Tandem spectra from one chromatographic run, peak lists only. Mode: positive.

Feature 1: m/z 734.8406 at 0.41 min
- 218.943 | 38.5
- 234.917 | 85.4
- 292.875 | 76.5
- 316.920 | 100.0
- 332.894 | 76.9
- 414.896 | 46.7
- 456.879 | 18.5
- 471.164 | 46.5
- 472.852 | 33.6
- 512.873 | 78.5
- 554.856 | 31.5
- 570.828 | 40.1
- 578.900 | 15.7
- 610.845 | 97.1
- 636.861 | 21.5
- 668.807 | 35.7
- 708.828 | 42.6
- 734.836 | 44.6

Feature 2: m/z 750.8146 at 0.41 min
- 218.942 | 21.4
- 234.917 | 35.0
- 292.875 | 100.0
- 300.945 | 26.1
- 316.920 | 66.9
- 332.894 | 36.0
- 414.895 | 24.6
- 456.881 | 26.9
- 471.160 | 21.8
- 472.854 | 43.6
- 512.875 | 49.3
- 554.858 | 46.0
- 570.830 | 54.5
- 610.847 | 60.6
- 652.832 | 21.8
- 708.827 | 21.3
- 734.837 | 47.2
- 750.807 | 53.0

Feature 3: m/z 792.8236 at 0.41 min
- 218.942 | 32.3
- 234.916 | 38.8
- 292.876 | 90.7
- 316.919 | 100.0
- 332.893 | 56.3
- 414.896 | 36.4
- 472.852 | 46.9
- 496.900 | 33.7
- 512.873 | 49.3
- 514.869 | 35.5
- 554.861 | 46.3
- 570.830 | 45.3
- 596.873 | 49.9
- 610.852 | 45.6
- 612.844 | 48.7
- 734.833 | 33.3
- 750.808 | 53.2
- 792.824 | 89.6

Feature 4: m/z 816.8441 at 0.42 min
- 234.916 | 54.7
- 292.874 | 73.1
- 316.918 | 100.0
- 318.917 | 41.4
- 332.893 | 39.4
- 334.893 | 39.6
- 472.852 | 42.7
- 496.900 | 41.6
- 512.872 | 44.3
- 514.869 | 54.6
- 570.830 | 39.3
- 594.875 | 38.2
- 596.871 | 58.2
- 610.851 | 41.7
- 612.848 | 63.1
- 750.815 | 48.8
- 792.826 | 88.7
- 816.838 | 71.4

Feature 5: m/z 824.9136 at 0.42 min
- 218.942 | 31.3
- 234.915 | 27.7
- 292.875 | 45.0
- 300.946 | 53.7
- 316.920 | 88.6
- 332.893 | 38.1
- 464.951 | 53.0
- 480.924 | 51.2
- 496.897 | 40.3
- 512.872 | 36.1
- 514.870 | 29.9
- 546.956 | 41.5
- 562.928 | 55.6
- 596.873 | 34.4
- 644.932 | 39.3
- 792.823 | 58.9
- 816.839 | 39.4
- 824.908 | 100.0

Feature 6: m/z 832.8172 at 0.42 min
- 292.874 | 48.6
- 300.945 | 75.5
- 316.919 | 87.8
- 464.950 | 52.9
- 480.922 | 51.7
- 496.899 | 37.1
- 546.954 | 45.2
- 554.854 | 40.1
- 562.929 | 59.6
- 578.901 | 32.1
- 612.848 | 33.8
- 652.837 | 32.5
- 726.929 | 34.2
- 734.834 | 36.9
- 792.824 | 37.8
- 816.833 | 33.8
- 824.909 | 100.0
- 832.812 | 58.9

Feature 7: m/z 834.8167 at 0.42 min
- 234.917 | 38.2
- 292.873 | 75.9
- 294.872 | 37.5
- 300.944 | 74.4
- 316.918 | 96.5
- 332.894 | 38.7
- 464.954 | 46.8
- 472.853 | 48.3
- 480.926 | 63.7
- 496.897 | 44.9
- 554.858 | 58.9
- 562.929 | 62.9
- 570.831 | 42.4
- 644.927 | 40.1
- 734.833 | 42.7
- 824.906 | 100.0
- 832.805 | 60.6
- 834.811 | 66.4

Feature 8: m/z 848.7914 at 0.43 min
- 292.874 | 100.0
- 300.946 | 40.9
- 316.919 | 67.5
- 332.894 | 39.9
- 472.853 | 52.7
- 480.927 | 43.1
- 496.899 | 52.4
- 554.858 | 74.5
- 562.927 | 42.6
- 570.832 | 61.7
- 652.834 | 50.8
- 660.905 | 32.9
- 750.810 | 47.6
- 792.824 | 47.1
- 824.911 | 73.1
- 832.816 | 58.7
- 834.814 | 59.1
- 848.787 | 68.3

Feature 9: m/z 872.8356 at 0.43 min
- 292.874 | 50.9
- 316.919 | 78.9
- 332.893 | 37.1
- 414.896 | 31.9
- 472.854 | 33.8
- 480.925 | 39.1
- 496.899 | 80.0
- 512.871 | 37.1
- 570.832 | 31.9
- 578.903 | 59.3
- 594.873 | 78.7
- 676.876 | 36.0
- 692.851 | 34.6
- 774.852 | 48.8
- 824.906 | 39.9
- 834.808 | 31.3
- 848.786 | 38.9
- 872.833 | 100.0

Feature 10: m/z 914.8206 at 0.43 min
- 300.944 | 24.9
- 316.919 | 100.0
- 332.894 | 39.1
- 398.920 | 30.1
- 414.896 | 41.5
- 480.926 | 38.5
- 496.898 | 81.4
- 512.876 | 32.8
- 578.902 | 51.9
- 594.875 | 70.7
- 610.856 | 24.5
- 676.881 | 41.4
- 774.857 | 47.2
- 824.913 | 31.6
- 834.811 | 25.6
- 848.779 | 28.9
- 872.833 | 88.8
- 914.818 | 25.5

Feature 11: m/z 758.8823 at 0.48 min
- 218.942 | 42.3
- 234.917 | 27.4
- 284.974 | 32.0
- 300.945 | 100.0
- 316.920 | 90.8
- 318.919 | 44.1
- 340.886 | 26.6
- 398.922 | 29.6
- 425.141 | 56.5
- 464.946 | 21.5
- 480.926 | 55.9
- 520.862 | 24.0
- 546.955 | 42.4
- 578.897 | 30.1
- 579.352 | 41.4
- 580.904 | 46.8
- 581.337 | 33.4
- 644.919 | 25.3

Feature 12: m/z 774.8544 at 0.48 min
- 218.943 | 58.3
- 234.913 | 45.0
- 284.969 | 24.6
- 300.947 | 100.0
- 316.919 | 57.5
- 324.900 | 51.9
- 382.945 | 45.4
- 398.919 | 64.6
- 425.133 | 82.0
- 464.958 | 73.0
- 480.932 | 43.1
- 496.910 | 45.7
- 520.860 | 36.5
- 578.896 | 31.0
- 579.337 | 27.9
- 579.360 | 29.9
- 580.911 | 39.9
- 581.360 | 36.0

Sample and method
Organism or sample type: Homo sapiens
Material: plasma
Title: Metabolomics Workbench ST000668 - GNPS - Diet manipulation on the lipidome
